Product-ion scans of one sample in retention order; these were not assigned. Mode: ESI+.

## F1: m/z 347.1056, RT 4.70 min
# m/e  abundance
139.083  15
199.024  4
227.020  4
347.106  100

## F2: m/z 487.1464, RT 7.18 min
# m/e  abundance
393.138  11
429.107  4
457.100  37
487.146  100

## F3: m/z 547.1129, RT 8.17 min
# m/e  abundance
465.123  5
499.112  21
517.068  23
547.113  100

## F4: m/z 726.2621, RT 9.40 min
# m/e  abundance
70.065  14
229.154  100
323.051  38
351.048  5
726.260  6

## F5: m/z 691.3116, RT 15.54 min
# m/e  abundance
81.069  4
95.085  6
549.486  23
551.501  10
691.312  100

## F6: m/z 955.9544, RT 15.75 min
# m/e  abundance
581.243  30
637.305  100

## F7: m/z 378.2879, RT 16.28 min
# m/e  abundance
112.027  21
131.001  41
223.048  10
323.227  31
341.236  24
378.290  100

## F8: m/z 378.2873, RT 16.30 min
# m/e  abundance
131.001  41
223.049  10
323.226  31
378.288  100

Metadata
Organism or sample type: Burkholderia cenocepacia
Acquired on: impact II
Study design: Three clinical Burkholderia cenocepacia strains were grown in synthetic cystic fibrosis sputum medium (SCFM2) and LB, with or without trimethoprim, and harvested at 24 and 48 h. The study compares secondary metabolite production across medium, antibiotic and strain.
Preparation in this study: Cultures extracted by ethyl acetate liquid-liquid or C18 SPE; dried extracts in 80% MeOH; Kinetex C18 UHPLC, water/MeCN with formic acid, Bruker Impact II Qq-TOF, positive ESI, data-dependent MS/MS.
Run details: extract: ethyl acetate liquid-liquid; dose: 30 uM; time: 48 h; medium: LB; strain: C5424
Project: Burkholderia trimethoprim SCFM2vsLB
MassIVE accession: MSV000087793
